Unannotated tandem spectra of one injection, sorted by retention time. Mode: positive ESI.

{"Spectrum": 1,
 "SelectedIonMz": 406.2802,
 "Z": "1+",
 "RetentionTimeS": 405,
 "mz": [378.4492, 361.3212, 388.4055, 304.2827, 360.3390, 343.2844, 389.3391, 374.3107, 99.1117, 329.3344, 123.1550, 327.3072, 370.4510, 127.1679, 97.1286, 125.1056, 348.4292, 111.1045],
 "h": [100, 96, 77, 69, 55, 49, 47, 14, 10, 9, 9, 9, 9, 8, 8, 8, 8, 7]}

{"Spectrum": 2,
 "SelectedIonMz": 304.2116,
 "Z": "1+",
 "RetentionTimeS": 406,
 "mz": [286.2471, 287.2736, 211.1415, 237.2461, 269.2259, 141.1785, 123.1302, 251.2032, 219.2279, 246.2049, 230.2550, 113.1332, 231.0938, 289.2726, 241.2873, 220.1448, 172.8563, 83.0993],
 "h": [100, 67, 37, 36, 33, 19, 14, 14, 9, 9, 8, 7, 6, 6, 5, 5, 5, 5]}

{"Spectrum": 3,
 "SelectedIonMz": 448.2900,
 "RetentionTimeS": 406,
 "mz": [403.3365, 283.2486, 385.2987, 430.4313, 431.3639, 171.2202, 367.3623, 351.4301, 113.1241, 349.4195, 432.3585, 374.3376, 348.4115, 416.4351, 369.4358, 390.4376, 141.1170, 169.2214],
 "h": [100, 96, 54, 30, 20, 14, 12, 10, 10, 9, 9, 9, 9, 8, 7, 7, 6, 6]}

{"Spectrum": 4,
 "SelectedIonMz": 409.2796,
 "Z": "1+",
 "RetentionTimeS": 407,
 "mz": [393.4326, 365.3824, 294.3425, 364.4322, 347.3789, 336.4119, 366.3369, 309.3385, 378.4434, 375.4342, 351.6541, 295.2719],
 "h": [100, 16, 13, 6, 6, 3, 3, 3, 3, 3, 2, 2]}

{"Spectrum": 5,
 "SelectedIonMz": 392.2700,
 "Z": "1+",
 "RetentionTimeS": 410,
 "mz": [292.3293, 374.3863, 329.2536, 295.2853, 99.0775, 157.1991, 318.3607, 347.4154, 97.1146, 113.1282, 123.1226, 311.3556, 171.1132, 375.3332],
 "h": [100, 12, 11, 11, 6, 4, 4, 4, 3, 3, 3, 2, 2, 2]}

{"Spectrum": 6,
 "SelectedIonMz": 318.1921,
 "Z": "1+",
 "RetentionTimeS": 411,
 "mz": [171.1328, 301.2725, 169.1851, 300.3600, 255.2119, 272.3342, 185.2098, 171.7923, 283.2353, 99.0568, 286.2169, 233.2018, 299.3348, 123.1115, 195.1936],
 "h": [100, 29, 19, 18, 13, 5, 4, 4, 3, 3, 3, 3, 2, 2, 2]}

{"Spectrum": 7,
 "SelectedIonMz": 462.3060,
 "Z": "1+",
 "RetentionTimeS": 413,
 "mz": [445.4031, 400.3693, 418.3559, 405.3425, 446.3246, 384.3537, 387.3596, 431.4716, 369.3228, 366.4225, 403.3696, 348.3348, 350.4060, 454.7491, 376.4226, 417.4377, 157.1800, 399.3238],
 "h": [100, 97, 92, 69, 67, 58, 51, 24, 22, 21, 19, 16, 15, 15, 14, 14, 13, 11]}

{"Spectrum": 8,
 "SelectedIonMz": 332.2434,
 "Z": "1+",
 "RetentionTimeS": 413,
 "mz": [269.2016, 315.3111, 314.3804, 287.3503, 251.2611, 211.0860, 297.3449, 113.1186, 169.2090, 276.3345, 237.2401, 181.0924, 137.1774, 281.3047, 279.1770, 288.2382, 323.9381, 160.1599],
 "h": [100, 87, 77, 57, 28, 26, 20, 16, 16, 15, 14, 7, 6, 6, 6, 5, 5, 5]}

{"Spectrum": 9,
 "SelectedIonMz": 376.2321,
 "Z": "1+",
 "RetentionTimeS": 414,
 "mz": [209.2213, 191.2151, 358.3995, 359.3391, 341.3610, 173.2159, 209.9266, 331.3102, 293.3538, 329.3445, 157.1395, 340.3111],
 "h": [100, 18, 15, 13, 12, 11, 8, 4, 3, 2, 2, 2]}

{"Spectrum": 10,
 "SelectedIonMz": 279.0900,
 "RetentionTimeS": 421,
 "mz": [205.1887, 221.2724, 164.2079, 203.1995, 243.2915, 262.0200, 178.2296, 165.1485, 222.2491, 219.2740, 243.9287, 167.2179, 113.1330, 204.1557, 139.0807, 171.0699, 185.1130, 220.0681],
 "h": [100, 97, 53, 51, 41, 31, 27, 24, 18, 18, 15, 14, 14, 13, 13, 11, 11, 8]}

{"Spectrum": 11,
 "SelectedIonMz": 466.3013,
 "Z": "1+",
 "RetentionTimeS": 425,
 "mz": [448.4247, 408.3788, 421.3723, 449.3189, 420.3673, 403.4282, 434.4154, 123.1355, 419.4408, 390.4673, 389.3560, 392.3445, 406.3855, 369.4104, 319.3374, 334.2981, 197.1983, 431.2654],
 "h": [100, 97, 87, 40, 31, 26, 16, 15, 14, 9, 9, 8, 8, 7, 7, 6, 6, 6]}

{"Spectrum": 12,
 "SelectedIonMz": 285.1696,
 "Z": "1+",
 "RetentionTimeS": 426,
 "mz": [267.2954, 268.2809, 239.2693, 167.1379, 243.2758, 249.2816, 197.2168, 211.2567, 229.2396, 253.2957, 154.1780, 210.2555, 149.1482, 113.0847, 171.2177, 227.2865, 151.1988, 157.1805],
 "h": [100, 17, 13, 12, 10, 9, 8, 7, 7, 6, 6, 6, 4, 4, 4, 4, 4, 4]}

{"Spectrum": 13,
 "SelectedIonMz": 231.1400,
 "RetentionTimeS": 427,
 "mz": [203.1968, 175.1540, 189.1714, 213.1959, 135.0661, 173.1666, 149.1115, 138.1556, 135.8312, 157.2047, 201.2586, 137.1002, 175.9161, 93.1211, 185.8880, 174.1639],
 "h": [100, 80, 61, 54, 34, 28, 23, 8, 8, 7, 5, 5, 3, 2, 2, 2]}

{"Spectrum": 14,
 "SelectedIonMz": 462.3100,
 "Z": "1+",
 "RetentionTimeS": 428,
 "mz": [399.3425, 445.3325, 444.4179, 417.4190, 365.4094, 387.3498, 383.3788, 430.5000, 427.4275, 381.3873, 426.3999, 385.3757, 402.3322, 363.4383, 113.0622, 323.3864, 374.4431, 404.4411],
 "h": [100, 81, 68, 57, 42, 21, 18, 15, 13, 13, 11, 10, 10, 10, 9, 9, 9, 9]}

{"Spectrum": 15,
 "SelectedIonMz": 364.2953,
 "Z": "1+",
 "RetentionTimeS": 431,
 "mz": [277.1908, 318.1812, 319.2007, 336.1935, 157.0500, 203.0911, 293.2043, 280.1628, 346.2032, 281.0435, 213.0759, 346.1436, 185.0428, 221.1529, 140.8230, 159.9147, 178.1522, 117.9397],
 "h": [100, 90, 57, 41, 35, 34, 29, 24, 24, 22, 20, 16, 16, 15, 14, 13, 13, 13]}

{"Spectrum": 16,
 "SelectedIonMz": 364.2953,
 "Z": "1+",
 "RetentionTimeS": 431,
 "mz": [319.3000, 346.2902, 273.2230, 347.3059, 320.1301, 304.3420, 332.2353, 280.3134, 234.2790, 336.3606, 306.3398, 317.6563],
 "h": [100, 18, 6, 6, 4, 3, 3, 3, 3, 2, 2, 2]}

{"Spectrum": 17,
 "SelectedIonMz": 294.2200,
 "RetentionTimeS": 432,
 "mz": [258.3011, 164.2103, 277.3480, 238.2902, 182.2103, 248.2592, 262.3044, 206.1975, 210.2506, 176.1672, 165.1393, 266.1829, 167.1334, 231.2466, 286.1865, 181.2340, 138.1756, 152.1825],
 "h": [100, 85, 85, 67, 61, 31, 27, 24, 21, 20, 17, 15, 15, 14, 12, 12, 11, 10]}

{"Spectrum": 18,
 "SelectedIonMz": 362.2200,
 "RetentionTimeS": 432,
 "mz": [344.4081, 345.3241, 247.2822, 123.1382, 279.2353, 291.2881, 141.1146, 248.2422, 99.0326, 292.2840, 299.2187, 317.2686, 157.1511, 113.0111, 330.3443, 97.1201, 249.2658, 169.1936],
 "h": [100, 94, 53, 37, 34, 33, 28, 26, 25, 25, 24, 21, 18, 15, 15, 14, 13, 13]}

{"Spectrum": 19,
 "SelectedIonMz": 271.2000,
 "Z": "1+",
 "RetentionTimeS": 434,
 "mz": [253.2477, 114.1554, 171.2102, 142.1275, 199.0914, 229.2390, 235.2299, 113.1472, 254.2119, 140.1864, 197.2283, 243.2184, 183.2372, 177.0925, 168.9178, 255.2417, 97.1116, 141.1232],
 "h": [100, 94, 84, 36, 27, 25, 23, 23, 21, 20, 11, 9, 9, 7, 6, 6, 5, 5]}

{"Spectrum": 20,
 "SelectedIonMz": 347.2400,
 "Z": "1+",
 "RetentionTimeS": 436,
 "mz": [289.3337, 330.4098, 287.2428, 251.3011, 291.1431, 123.1526, 304.3763, 277.2374, 305.3544, 243.2865, 285.1403, 225.1265, 109.0409, 217.2008, 316.2852, 250.2878, 227.2799, 265.3029],
 "h": [100, 65, 55, 53, 47, 43, 43, 40, 38, 33, 30, 28, 25, 24, 24, 21, 20, 19]}

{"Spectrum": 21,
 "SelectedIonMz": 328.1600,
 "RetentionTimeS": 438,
 "mz": [283.3473, 310.2897, 311.3073, 245.2862, 179.1874, 271.8562, 254.3077, 256.3204, 268.1749, 296.3388, 244.1633, 294.7498, 255.3122, 154.1667, 251.3170, 190.1626, 169.2126, 284.2725],
 "h": [100, 79, 69, 23, 17, 14, 13, 12, 11, 10, 9, 9, 8, 7, 6, 5, 5, 5]}

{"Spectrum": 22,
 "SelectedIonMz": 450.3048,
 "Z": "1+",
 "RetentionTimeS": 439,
 "mz": [369.2769, 432.4323, 387.2963, 433.3387, 405.3217, 339.1196, 418.3078, 366.3170, 99.1257, 320.3203, 404.4308, 371.3322, 141.1144, 137.1598, 390.3544, 414.4330, 374.3633, 389.1783],
 "h": [100, 44, 39, 32, 25, 14, 11, 9, 7, 6, 6, 6, 6, 6, 5, 5, 5, 4]}

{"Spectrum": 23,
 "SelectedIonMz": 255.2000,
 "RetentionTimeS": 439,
 "mz": [237.2566, 154.1492, 195.2150, 219.2286, 238.1822, 191.2377, 227.2119, 197.1907, 140.1567, 123.1076],
 "h": [100, 16, 12, 11, 4, 3, 3, 2, 2, 2]}

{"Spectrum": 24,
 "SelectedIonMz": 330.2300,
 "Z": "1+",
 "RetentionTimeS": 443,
 "mz": [285.2163, 313.3720, 267.2927, 167.1731, 157.1817, 295.3694, 294.3196, 298.3528, 256.3095, 286.1652, 249.2781, 169.1478, 316.7321, 289.0847, 99.0370, 97.1276, 288.0423, 253.2462],
 "h": [100, 44, 36, 10, 10, 9, 9, 7, 7, 6, 6, 6, 5, 4, 4, 4, 4, 4]}

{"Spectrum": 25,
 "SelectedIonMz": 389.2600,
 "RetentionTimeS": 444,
 "mz": [333.3214, 371.3915, 326.3364, 344.3467, 283.2332, 372.3203, 357.3220, 343.3153, 282.2826, 334.3232, 264.2255, 331.3541, 361.3560, 271.2774, 325.2191, 267.2873, 127.1051, 265.2569],
 "h": [100, 47, 25, 23, 17, 12, 10, 9, 8, 6, 6, 6, 6, 5, 5, 5, 4, 4]}

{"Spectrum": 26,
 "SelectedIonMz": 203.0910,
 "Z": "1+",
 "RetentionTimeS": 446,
 "mz": [175.1229, 185.1563, 157.0928, 147.0997, 133.1604, 145.1753, 143.1228, 162.0572, 112.0952, 160.1558, 115.1573, 186.0731, 156.0863, 123.1635, 89.1260, 171.0650],
 "h": [100, 74, 45, 31, 24, 12, 11, 11, 6, 5, 4, 4, 4, 4, 2, 2]}

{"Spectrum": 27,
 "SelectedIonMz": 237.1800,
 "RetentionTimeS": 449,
 "mz": [219.2621, 195.1215, 113.1263, 220.0162, 179.1830, 181.1833, 191.1932, 114.1311, 193.2388, 123.0615, 137.0682, 175.2286, 161.1397, 195.8381, 180.0006],
 "h": [100, 24, 12, 11, 11, 8, 7, 7, 5, 4, 3, 3, 3, 3, 2]}

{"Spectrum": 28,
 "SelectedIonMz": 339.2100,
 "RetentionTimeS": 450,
 "mz": [263.2669, 321.3345, 263.9056, 309.3307, 293.3136, 307.3451, 279.2137, 303.3354, 322.3475, 281.3296],
 "h": [100, 22, 12, 11, 7, 6, 3, 3, 3, 2]}

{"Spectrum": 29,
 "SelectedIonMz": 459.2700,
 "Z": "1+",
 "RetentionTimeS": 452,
 "mz": [403.3655, 441.3889, 442.2915, 427.3291, 414.4319, 395.4018, 360.2436, 413.5098, 373.3374, 423.2766, 401.2617, 396.3879, 399.3234, 383.3277, 321.3362, 424.4561, 309.2737, 357.3232],
 "h": [100, 80, 43, 39, 33, 29, 28, 27, 26, 22, 21, 21, 17, 17, 16, 14, 13, 11]}

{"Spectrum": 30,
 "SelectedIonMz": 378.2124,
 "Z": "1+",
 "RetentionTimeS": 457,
 "mz": [360.4448, 361.4118, 333.4111, 346.4009, 113.1025, 315.3832, 123.1125, 248.2669, 318.3716, 110.9883, 359.3727, 163.1552, 276.2882, 331.7380, 319.3649, 301.3678, 137.1757, 227.2103],
 "h": [100, 30, 21, 19, 18, 18, 15, 15, 11, 9, 7, 7, 7, 7, 6, 6, 5, 5]}

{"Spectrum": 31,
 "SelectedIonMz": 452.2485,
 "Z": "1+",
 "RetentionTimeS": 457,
 "mz": [389.3703, 407.3535, 388.3775, 406.4059, 434.4037, 435.4150, 433.4863, 381.3879, 420.4135, 113.1066, 390.2379, 394.4435, 341.2738, 99.0379, 392.4225, 336.2649],
 "h": [100, 49, 27, 15, 15, 10, 4, 4, 4, 4, 3, 3, 3, 3, 2, 2]}

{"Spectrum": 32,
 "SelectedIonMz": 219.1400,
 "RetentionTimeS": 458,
 "mz": [201.1938, 161.1978, 175.2157, 107.1137, 149.1281, 201.8254, 159.1762, 173.1954, 109.1461, 178.1410, 123.1583, 162.1389, 137.1563, 145.1817],
 "h": [100, 22, 20, 19, 16, 13, 12, 7, 5, 5, 4, 3, 3, 2]}

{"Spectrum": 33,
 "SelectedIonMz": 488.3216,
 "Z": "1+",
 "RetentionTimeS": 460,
 "mz": [470.4595, 443.2729, 425.3177, 471.4167, 388.4497, 428.2674, 407.4285, 386.3680, 456.4720, 376.4411, 389.4275, 123.1303, 374.2544, 453.4504, 387.4037, 401.4072, 362.2261, 409.4233],
 "h": [100, 82, 79, 55, 28, 25, 23, 21, 20, 17, 17, 17, 15, 15, 14, 12, 11, 11]}

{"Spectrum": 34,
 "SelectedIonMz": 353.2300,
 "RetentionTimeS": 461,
 "mz": [251.1828, 335.3376, 269.1867, 293.2549, 321.3664, 295.2889, 317.3694, 265.2639, 123.1158, 279.2466, 336.3204, 221.2276, 235.1662, 137.1421, 308.3365, 307.2721, 193.2332, 237.2282],
 "h": [100, 58, 24, 12, 11, 10, 9, 8, 8, 8, 8, 6, 6, 6, 6, 5, 4, 4]}

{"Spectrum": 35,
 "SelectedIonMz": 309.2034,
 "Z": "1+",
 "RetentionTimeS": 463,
 "mz": [277.2384, 291.2513, 233.1857, 263.3257, 239.2300, 249.2330, 251.2774, 292.3525, 278.1161, 123.0145, 181.2024, 208.2243, 267.2545, 247.1601, 279.1958, 227.2567, 231.2877, 203.1733],
 "h": [100, 99, 66, 24, 17, 14, 13, 10, 10, 9, 7, 7, 6, 5, 5, 5, 5, 4]}

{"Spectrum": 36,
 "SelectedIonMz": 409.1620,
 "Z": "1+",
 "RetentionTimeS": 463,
 "mz": [308.3016, 309.2818, 364.2868, 391.3623, 390.3718, 363.3818, 349.3600, 392.4429, 335.3561, 306.2475, 351.3007, 307.3068, 338.3033],
 "h": [100, 47, 31, 28, 27, 11, 6, 3, 3, 3, 3, 3, 2]}

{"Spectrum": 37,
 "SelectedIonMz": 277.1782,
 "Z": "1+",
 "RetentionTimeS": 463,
 "mz": [277.1749, 245.1508, 149.0233, 149.0597, 259.1321, 233.1508, 247.1661, 137.0959, 231.1376, 189.0907, 259.2059, 217.1220, 163.0729, 175.0754, 123.0805, 203.1065, 221.0807, 165.0891],
 "h": [100, 30, 11, 9, 3, 3, 2, 1, 1, 1, 1, 1, 1, 1, 1, 1, 1, 1]}

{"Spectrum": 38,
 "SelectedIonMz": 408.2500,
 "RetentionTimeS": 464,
 "mz": [308.3479, 390.4256, 308.9725, 391.4177, 363.4393, 337.3235, 362.4269, 306.2466],
 "h": [100, 29, 9, 6, 6, 4, 4, 4]}

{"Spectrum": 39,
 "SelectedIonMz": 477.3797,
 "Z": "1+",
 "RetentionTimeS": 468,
 "mz": [376.4102, 377.4212, 378.4014, 459.3206, 432.3993, 348.3983, 365.4246, 419.4259, 460.4195, 445.4276, 337.3646, 414.4855],
 "h": [100, 79, 15, 9, 9, 8, 7, 6, 5, 3, 3, 2]}

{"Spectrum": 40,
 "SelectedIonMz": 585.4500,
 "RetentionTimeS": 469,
 "mz": [210.2345, 210.8460],
 "h": [100, 11]}

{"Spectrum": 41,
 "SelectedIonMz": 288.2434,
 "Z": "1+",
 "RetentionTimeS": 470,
 "mz": [271.2246, 270.2931, 253.2778, 225.2585, 246.2366, 243.2941, 229.2061, 256.2833, 231.1398, 232.0543, 150.0758, 149.1494, 151.0586, 190.2209, 245.2317, 185.2207, 205.2180, 279.1987],
 "h": [100, 34, 11, 8, 7, 6, 6, 6, 6, 5, 4, 4, 4, 4, 4, 3, 3, 3]}

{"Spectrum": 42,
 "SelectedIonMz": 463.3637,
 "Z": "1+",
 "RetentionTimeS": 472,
 "mz": [377.3798, 376.3777, 378.0582, 419.4325, 406.4678, 456.1255, 447.5060, 418.7461, 446.5450],
 "h": [100, 88, 7, 6, 3, 3, 3, 2, 2]}

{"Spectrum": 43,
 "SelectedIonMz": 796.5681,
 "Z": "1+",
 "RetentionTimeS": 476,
 "mz": [774.5903, 759.0748, 704.5115, 778.4185, 779.1172, 748.8187, 659.6752, 737.1726, 732.5669, 765.4810, 734.5194, 698.7421, 448.5461, 357.8558, 421.4903, 459.5287, 761.4733, 589.9460],
 "h": [100, 89, 73, 62, 61, 54, 49, 49, 48, 43, 36, 34, 34, 34, 34, 32, 30, 29]}

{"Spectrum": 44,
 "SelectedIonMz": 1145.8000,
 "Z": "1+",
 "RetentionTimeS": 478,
 "mz": [1087.9646, 1094.9045, 863.1456, 1059.6766, 1043.2025, 592.0942, 1036.5813, 1127.9534, 1031.8116, 1104.5714, 778.4390, 339.7515, 751.9100, 225.8322, 698.0023, 754.8613, 558.8495, 868.2854],
 "h": [100, 91, 48, 42, 41, 36, 33, 31, 30, 30, 28, 24, 24, 22, 20, 19, 19, 18]}

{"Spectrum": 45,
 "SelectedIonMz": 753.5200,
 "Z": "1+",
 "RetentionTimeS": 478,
 "mz": [377.2620, 378.2651, 376.2591, 291.1770, 274.1657, 152.1382, 136.0549, 188.8253, 106.9205, 228.2649, 667.0842, 391.8857, 510.7573, 707.8418, 199.8918, 148.1165, 95.0223],
 "h": [100, 53, 52, 7, 6, 5, 5, 5, 5, 5, 5, 5, 5, 5, 5, 4, 4]}

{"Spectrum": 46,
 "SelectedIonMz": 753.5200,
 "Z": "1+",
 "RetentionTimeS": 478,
 "mz": [377.3455, 378.3417, 376.3712],
 "h": [100, 61, 60]}

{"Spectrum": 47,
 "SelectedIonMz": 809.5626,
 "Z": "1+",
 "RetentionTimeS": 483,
 "mz": [434.2761, 791.8441, 809.5618, 777.5737, 433.4481, 432.5175, 625.2445, 732.5905, 747.4314, 669.7565, 549.7864, 723.4777, 711.5496, 792.6783, 631.4726, 718.8030, 751.2106, 449.4160],
 "h": [100, 24, 19, 15, 12, 11, 8, 7, 7, 6, 5, 5, 4, 4, 4, 4, 4, 4]}

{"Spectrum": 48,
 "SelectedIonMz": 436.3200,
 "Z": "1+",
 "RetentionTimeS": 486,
 "mz": [377.4074, 376.3540, 378.4493, 419.4063, 418.3959, 389.4756, 420.1965],
 "h": [100, 25, 14, 11, 11, 2, 2]}

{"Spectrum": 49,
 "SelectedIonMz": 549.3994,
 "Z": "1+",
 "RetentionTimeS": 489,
 "mz": [156.1382, 174.1487, 98.0965, 376.2594],
 "h": [100, 31, 13, 8]}

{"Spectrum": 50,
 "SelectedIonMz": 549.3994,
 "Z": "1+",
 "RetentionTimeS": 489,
 "mz": [531.5480, 376.4530, 156.2002, 532.2471, 377.3562],
 "h": [100, 53, 9, 5, 3]}

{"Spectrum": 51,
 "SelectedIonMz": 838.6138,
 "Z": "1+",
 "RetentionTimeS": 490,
 "mz": [653.7151, 751.7113, 821.7028, 740.8386, 820.9543, 208.1153, 486.5511, 778.5060, 829.6047, 649.6885, 792.9635, 631.8577, 738.5361, 407.8751, 795.6355, 463.4450, 781.8744, 419.4108],
 "h": [100, 78, 62, 42, 38, 35, 18, 15, 13, 13, 13, 13, 12, 12, 11, 11, 11, 10]}

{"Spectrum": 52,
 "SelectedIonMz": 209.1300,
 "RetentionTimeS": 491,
 "mz": [191.2383, 126.0604, 57.0890, 181.1978, 153.1133, 177.1832, 121.1275, 193.1988, 113.0847, 152.1784, 133.1191],
 "h": [100, 76, 28, 28, 22, 4, 3, 3, 3, 2, 2]}

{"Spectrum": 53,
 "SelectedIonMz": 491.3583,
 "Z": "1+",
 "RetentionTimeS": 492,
 "mz": [376.3505, 116.1123, 433.4779, 376.9950],
 "h": [100, 25, 11, 7]}

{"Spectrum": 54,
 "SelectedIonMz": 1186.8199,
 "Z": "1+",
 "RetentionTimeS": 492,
 "mz": [1168.7714, 1141.8558, 1135.5022, 1170.3165, 662.8160, 1070.9844, 1125.0771, 873.1455, 962.5662, 1073.2368, 949.0770, 1142.6821, 1089.1022, 851.6613, 426.3102, 992.8254, 466.0827, 893.4727],
 "h": [100, 100, 74, 65, 42, 39, 35, 35, 32, 31, 29, 29, 27, 24, 24, 22, 21, 20]}

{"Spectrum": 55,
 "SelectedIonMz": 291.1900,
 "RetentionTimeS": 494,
 "mz": [273.2230, 209.1213, 274.2448, 245.2455, 231.2486, 149.1805, 235.2730, 263.2577, 255.3227, 233.2940, 189.1430, 169.1141, 247.2025, 205.1658, 123.1655, 191.2203, 275.2882, 217.1876],
 "h": [100, 80, 50, 26, 24, 20, 20, 20, 18, 16, 16, 15, 11, 9, 8, 7, 7, 7]}

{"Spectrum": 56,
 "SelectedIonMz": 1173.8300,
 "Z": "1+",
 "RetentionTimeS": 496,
 "mz": [1156.0592, 1099.9890, 1157.0901, 1087.0779, 757.3210, 1142.8778, 1141.8395, 889.5988, 562.6099, 498.8931, 650.1899, 564.5186, 810.5062, 494.7987, 1103.2079, 975.6116, 1027.9568, 735.8037],
 "h": [100, 79, 69, 62, 59, 55, 47, 45, 43, 42, 41, 40, 40, 39, 37, 36, 36, 36]}

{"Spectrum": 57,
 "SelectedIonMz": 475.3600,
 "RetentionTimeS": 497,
 "mz": [376.2596, 100.1122, 475.3628],
 "h": [100, 66, 19]}

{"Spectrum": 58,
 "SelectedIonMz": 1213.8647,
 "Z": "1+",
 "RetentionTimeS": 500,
 "mz": [1129.0105, 1040.0537, 1182.2332, 624.2667, 995.3519, 921.0018, 949.4103, 843.4496, 776.9871, 1136.7057, 1152.5557, 834.8201, 981.8518, 929.3531, 1164.8060, 450.5328, 1135.0144, 1194.1337],
 "h": [100, 72, 70, 68, 64, 60, 56, 53, 46, 44, 43, 42, 41, 36, 35, 34, 31, 31]}

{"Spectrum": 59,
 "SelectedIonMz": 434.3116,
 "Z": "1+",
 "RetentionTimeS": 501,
 "mz": [376.3613, 416.3616, 417.4144, 389.3510, 383.3644, 374.3612, 109.1179, 371.4032, 378.4172, 366.3881, 400.2086, 155.1569, 335.9111, 334.8659, 415.2823, 432.0000],
 "h": [100, 12, 6, 6, 5, 4, 3, 3, 3, 3, 3, 3, 3, 2, 2, 2]}

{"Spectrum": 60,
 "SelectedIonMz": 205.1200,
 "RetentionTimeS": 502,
 "mz": [187.2221, 177.1712, 149.1798, 121.1549, 188.0882, 178.0188, 147.0528, 73.0455, 161.1356, 203.2216, 118.1256, 97.1232],
 "h": [100, 95, 51, 12, 11, 10, 7, 6, 5, 3, 2, 2]}

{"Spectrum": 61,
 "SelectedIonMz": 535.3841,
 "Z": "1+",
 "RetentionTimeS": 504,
 "mz": [517.5090, 376.3917, 160.1178, 142.1633, 518.2457, 377.2726, 503.4580],
 "h": [100, 73, 12, 6, 4, 3, 2]}

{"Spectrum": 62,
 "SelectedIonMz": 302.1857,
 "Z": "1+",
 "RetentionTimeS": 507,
 "mz": [275.3132, 275.9684, 228.2394],
 "h": [100, 12, 4]}

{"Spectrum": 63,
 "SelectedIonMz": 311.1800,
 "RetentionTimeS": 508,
 "mz": [195.1911, 293.3103, 237.1537, 193.1469, 294.2454, 265.2926, 196.1239, 279.2778, 151.1657, 211.2090, 227.2745, 255.2770, 123.1652, 137.1414, 135.1237],
 "h": [100, 40, 27, 10, 6, 5, 5, 4, 3, 3, 3, 3, 3, 2, 2]}

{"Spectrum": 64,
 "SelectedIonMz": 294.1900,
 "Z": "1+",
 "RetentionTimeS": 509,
 "mz": [294.1891, 209.1281, 210.1125, 210.1313, 219.1129, 211.1156, 220.1162, 126.0549, 276.1785, 275.1758, 127.0583],
 "h": [100, 11, 9, 8, 5, 5, 3, 2, 1, 1, 1]}

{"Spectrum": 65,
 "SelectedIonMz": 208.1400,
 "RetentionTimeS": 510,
 "mz": [180.1848, 190.2117, 189.1800, 178.8972, 165.2111, 191.1632, 166.1305, 151.1512, 150.1077, 136.1205, 140.1363, 176.2076, 130.9466, 163.1695],
 "h": [100, 64, 53, 29, 24, 12, 11, 9, 8, 6, 6, 5, 4, 3]}

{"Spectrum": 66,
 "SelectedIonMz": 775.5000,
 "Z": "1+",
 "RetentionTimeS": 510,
 "mz": [399.2445, 398.2412, 400.2473],
 "h": [100, 62, 59]}

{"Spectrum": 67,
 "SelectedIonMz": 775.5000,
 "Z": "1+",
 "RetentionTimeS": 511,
 "mz": [399.3686, 400.3590, 398.3618],
 "h": [100, 60, 59]}

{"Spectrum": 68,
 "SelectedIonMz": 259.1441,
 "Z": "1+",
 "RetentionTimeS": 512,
 "mz": [217.1692, 203.1587, 241.2863, 231.2762, 242.2192, 185.1251, 217.9467, 149.1531, 213.2219, 161.9299],
 "h": [100, 84, 34, 17, 12, 9, 6, 5, 3, 3]}

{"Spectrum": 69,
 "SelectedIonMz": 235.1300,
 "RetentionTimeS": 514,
 "mz": [217.2021, 179.1346, 189.2199, 217.8687, 149.1327, 113.0984, 163.2045, 179.8235],
 "h": [100, 24, 11, 11, 4, 3, 2, 2]}

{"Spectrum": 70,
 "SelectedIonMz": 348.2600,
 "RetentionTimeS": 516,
 "mz": [292.3031, 306.2321, 330.3477, 331.2321, 264.2728, 316.2429, 213.2132, 313.3403, 288.2286, 303.3358, 290.3509, 230.2133, 307.1356, 302.3562, 320.3271, 304.3328, 265.2128, 284.3311],
 "h": [100, 70, 49, 34, 22, 18, 12, 9, 7, 7, 7, 7, 6, 5, 5, 5, 4, 4]}

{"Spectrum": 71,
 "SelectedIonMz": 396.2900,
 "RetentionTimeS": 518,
 "mz": [379.2683, 376.2516, 378.2646, 302.1765, 161.0956, 119.9290, 108.9425, 206.0932, 275.3299, 91.9842, 353.3094, 101.0568],
 "h": [100, 85, 54, 48, 35, 33, 31, 29, 29, 28, 28, 24]}

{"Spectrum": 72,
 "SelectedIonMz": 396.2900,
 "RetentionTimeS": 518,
 "mz": [379.3919, 378.4313, 380.1747],
 "h": [100, 11, 3]}

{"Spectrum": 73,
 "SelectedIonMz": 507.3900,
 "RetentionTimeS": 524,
 "mz": [395.4547, 489.5056, 376.3957, 475.4387, 408.4012, 449.4288, 420.3953, 447.4199, 462.4853, 490.5014, 444.4393, 377.4377, 461.7772, 471.5347, 130.0953, 499.0484, 347.3141, 413.4732],
 "h": [100, 45, 20, 18, 17, 16, 14, 12, 10, 8, 7, 6, 6, 6, 5, 5, 5, 5]}

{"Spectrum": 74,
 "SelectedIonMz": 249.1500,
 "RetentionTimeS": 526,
 "mz": [127.1426, 231.2665, 149.1400, 189.2321, 217.2063, 191.2439, 175.2012, 132.1611, 167.1883, 221.2538, 135.1143, 232.1183, 161.1829, 151.1607, 109.1099],
 "h": [100, 80, 19, 15, 14, 8, 7, 7, 5, 5, 4, 4, 3, 2, 2]}

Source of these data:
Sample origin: Homo sapiens
Mass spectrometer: LTQ Orbitrap Velos
Treatment: icMERS-CoV infection
Method: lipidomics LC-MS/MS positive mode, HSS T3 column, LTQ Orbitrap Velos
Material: primary human airway epithelial cells
Time: 0 h
Title: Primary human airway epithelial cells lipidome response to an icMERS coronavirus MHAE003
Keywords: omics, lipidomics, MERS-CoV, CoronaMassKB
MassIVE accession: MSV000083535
